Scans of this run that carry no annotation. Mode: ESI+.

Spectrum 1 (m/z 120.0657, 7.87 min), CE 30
120.065:100 74.060:43 56.050:14 92.049:10

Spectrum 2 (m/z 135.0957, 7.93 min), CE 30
93.074:100 135.096:71 117.085:3 90.074:3

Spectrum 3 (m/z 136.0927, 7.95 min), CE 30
94.077:100 93.074:64 118.089:4 91.077:3 90.074:2

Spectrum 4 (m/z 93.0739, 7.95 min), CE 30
93.074:100 74.463:2 53.676:2 80.646:2

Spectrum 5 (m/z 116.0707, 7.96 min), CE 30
70.065:100 116.071:26

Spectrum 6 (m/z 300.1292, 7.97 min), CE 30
90.055:100 211.101:5

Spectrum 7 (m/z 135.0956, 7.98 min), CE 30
93.074:100 135.096:68 90.074:2

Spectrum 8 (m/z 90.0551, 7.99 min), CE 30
90.055:100 51.984:10

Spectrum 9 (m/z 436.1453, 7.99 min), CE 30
132.066:100 86.060:16 68.050:3

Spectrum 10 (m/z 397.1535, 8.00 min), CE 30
93.074:100 125.023:3 90.055:2 143.034:2

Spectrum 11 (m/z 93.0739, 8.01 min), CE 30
93.074:100 56.444:16 69.314:15 75.199:15 90.724:14 56.701:14

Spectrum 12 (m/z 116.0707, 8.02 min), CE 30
70.065:100 116.071:23

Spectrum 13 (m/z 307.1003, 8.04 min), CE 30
307.100:100 186.022:1

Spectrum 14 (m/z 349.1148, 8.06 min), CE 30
187.062:100 349.114:8 85.029:2

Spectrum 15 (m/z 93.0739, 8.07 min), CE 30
93.074:100 58.463:14 67.789:13 86.131:13

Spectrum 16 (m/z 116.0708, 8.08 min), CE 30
70.065:100 116.071:24

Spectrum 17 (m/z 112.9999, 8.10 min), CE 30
113.000:100 70.065:2 96.081:2 96.064:2

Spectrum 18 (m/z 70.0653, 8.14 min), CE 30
70.065:100 68.050:2

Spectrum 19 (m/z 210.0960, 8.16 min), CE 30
164.071:100 146.060:30 192.066:13

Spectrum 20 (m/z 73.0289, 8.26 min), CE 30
56.058:100 55.018:25 56.050:24 61.980:22 55.055:22 73.029:18

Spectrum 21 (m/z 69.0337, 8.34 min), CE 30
69.034:100 53.003:4

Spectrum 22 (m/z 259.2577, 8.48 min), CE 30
105.110:100 104.107:69 125.000:12 185.077:9 87.100:6 184.073:6 86.096:4 126.003:4 60.081:3

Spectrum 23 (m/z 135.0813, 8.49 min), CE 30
89.076:100 135.081:46 88.070:22 90.060:7 107.086:4 87.063:4

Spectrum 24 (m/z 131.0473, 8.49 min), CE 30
85.048:100 84.045:29 86.032:6 103.058:4

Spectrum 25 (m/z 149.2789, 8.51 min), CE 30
132.054:100 84.044:64 86.049:28 85.048:14 101.071:3 104.060:3 88.945:3 63.027:2

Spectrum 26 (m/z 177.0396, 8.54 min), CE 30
61.040:100 117.030:19 74.024:16 134.056:8

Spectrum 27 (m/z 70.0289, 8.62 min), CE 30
70.029:100 53.003:2

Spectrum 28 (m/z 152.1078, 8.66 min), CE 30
135.081:100 134.073:64 106.077:50 88.067:43 87.061:39 89.076:38 152.107:13 105.074:13 86.057:11 106.102:9 107.086:3 133.068:2 85.051:2 84.045:2

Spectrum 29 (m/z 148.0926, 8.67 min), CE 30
84.045:100 102.055:30 130.050:26

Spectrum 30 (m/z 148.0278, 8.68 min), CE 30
84.044:100 102.055:32 130.050:26

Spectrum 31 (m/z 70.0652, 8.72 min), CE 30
70.065:100 68.050:2

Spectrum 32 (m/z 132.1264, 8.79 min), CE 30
73.084:100 72.081:53 60.056:43 115.107:35 61.059:10 61.053:9 98.080:6 114.103:3

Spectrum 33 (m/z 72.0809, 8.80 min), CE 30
72.081:100 55.055:1

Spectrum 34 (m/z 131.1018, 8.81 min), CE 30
72.081:100 60.056:39 114.103:30 97.076:6

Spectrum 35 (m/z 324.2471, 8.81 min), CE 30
131.129:100 72.081:10 114.103:8 60.056:7

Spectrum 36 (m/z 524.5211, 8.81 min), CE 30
220.942:100 120.813:62 58.620:57 92.222:56 238.382:55 68.013:54 65.493:52

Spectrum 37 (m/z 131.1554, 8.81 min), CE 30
72.081:100 60.056:37 114.103:28 97.076:5

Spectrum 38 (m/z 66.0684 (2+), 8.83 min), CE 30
86.071:100 55.055:94 72.056:73 114.103:72 72.081:59 60.056:31 97.076:12 73.064:5 55.029:4 57.555:4 53.039:3 75.181:3 57.779:3 128.841:3 50.103:2 52.078:2

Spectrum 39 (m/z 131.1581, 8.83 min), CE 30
72.081:100 60.056:39 114.103:27 97.076:5

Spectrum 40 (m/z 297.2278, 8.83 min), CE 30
131.129:100 72.081:7 114.103:6 60.056:5

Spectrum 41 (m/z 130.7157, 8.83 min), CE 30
72.081:100 60.056:37 114.103:31 97.076:5

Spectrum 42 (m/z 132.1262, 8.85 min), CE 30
73.084:100 72.081:54 60.056:46 115.106:35 61.059:9 61.053:9 98.079:3 114.103:2

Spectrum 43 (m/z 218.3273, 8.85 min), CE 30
190.090:100 172.097:72 84.081:70 201.159:65 200.128:59 154.122:59 149.848:54 81.877:41

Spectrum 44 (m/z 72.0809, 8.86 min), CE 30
72.081:100 55.055:1

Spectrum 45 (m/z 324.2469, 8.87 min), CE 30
131.129:100 72.081:9 60.056:9 114.103:7

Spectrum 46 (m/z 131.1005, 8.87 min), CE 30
72.081:100 60.056:39 114.103:30 97.076:6

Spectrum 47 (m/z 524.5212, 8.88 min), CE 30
362.090:100 88.040:99 135.826:64 95.090:60

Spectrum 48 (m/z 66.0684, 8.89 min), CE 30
55.055:100 60.056:17

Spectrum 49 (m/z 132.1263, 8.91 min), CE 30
73.084:100 72.081:54 60.056:51 115.107:33 61.053:11 61.059:10 98.080:4 96.970:2 53.919:2

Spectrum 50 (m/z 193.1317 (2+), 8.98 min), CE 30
193.132:100 70.065:17 229.154:16 149.597:15 112.087:8 60.081:5 58.065:5 59.073:5 124.076:5 175.119:4 112.579:3 228.171:3 135.582:3 270.156:3 229.130:2 171.136:2 172.121:2 170.129:2 71.049:1 142.087:1 152.071:1 201.098:1

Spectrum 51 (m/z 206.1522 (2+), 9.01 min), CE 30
206.152:100 146.982:15 84.081:6 241.155:5 184.157:4 131.053:3 86.096:3 58.065:2 130.050:2 60.081:1 143.154:1 188.002:1 183.150:1 128.107:1 51.536:1 51.539:1 197.146:1 138.091:1 284.197:1

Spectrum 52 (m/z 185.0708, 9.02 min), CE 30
87.100:100 125.000:43 126.003:26 61.084:14 60.081:9 86.096:4 105.110:2

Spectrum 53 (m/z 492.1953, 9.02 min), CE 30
184.073:100 86.096:5 125.000:2

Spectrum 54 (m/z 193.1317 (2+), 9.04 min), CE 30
193.132:100 70.065:16 229.154:14 149.597:14 112.087:7 60.081:5 124.076:5 58.065:4 59.073:4 175.119:4 270.156:3 112.579:3 135.582:2 228.171:2 229.130:2 150.099:2 172.120:2 171.137:2 71.049:1 170.129:1 152.071:1 226.167:1

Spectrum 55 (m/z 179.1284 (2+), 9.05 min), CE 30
84.081:100 179.129:66 228.171:63 229.154:48 147.613:45 340.223:25 152.071:22 85.065:21 67.054:18 92.078:11 70.065:10 169.097:9 183.150:8 142.086:8 60.081:6 148.114:6 124.076:6 170.123:5 254.187:4 281.150:4 95.049:4 85.084:3

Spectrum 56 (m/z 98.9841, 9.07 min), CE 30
98.984:100 99.055:2

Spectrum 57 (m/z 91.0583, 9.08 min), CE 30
91.058:100 73.048:6 50.024:1 55.972:1

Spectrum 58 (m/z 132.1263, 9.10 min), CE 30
73.084:100 72.081:51 60.056:43 115.106:36 61.053:10 61.059:8 98.080:6 114.103:2

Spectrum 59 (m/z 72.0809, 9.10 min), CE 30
72.081:100 55.055:2

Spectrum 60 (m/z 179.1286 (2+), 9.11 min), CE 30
84.081:100 228.171:65 179.129:64 147.613:48 229.154:44 340.223:24 152.071:23 85.065:21 67.054:15 92.078:11 70.065:11 142.087:8 169.098:8 183.150:7 60.081:6 124.076:5 148.114:4 281.150:4 170.123:4 95.049:3 230.159:3 254.187:3

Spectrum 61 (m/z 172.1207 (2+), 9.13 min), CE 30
169.134:100 84.081:86 172.121:66 214.155:56 140.605:52 215.139:36 126.055:31 326.208:24 197.129:21 67.054:21 85.065:19 98.060:9 141.106:7 95.049:5 240.171:5 88.039:4 170.137:4 70.065:3 130.086:3 72.081:3 59.049:3 126.589:3

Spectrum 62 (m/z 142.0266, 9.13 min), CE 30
85.037:100 80.941:96

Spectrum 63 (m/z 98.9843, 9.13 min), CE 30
98.984:100

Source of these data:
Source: Arabidopsis thaliana
Instrument: Thermo Q Exactive HF hybrid Orbitrap
This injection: material: plant tissue; method: HILIC amide, positive mode
Dataset: Arabidopsis Nit1 knockout metabolomics
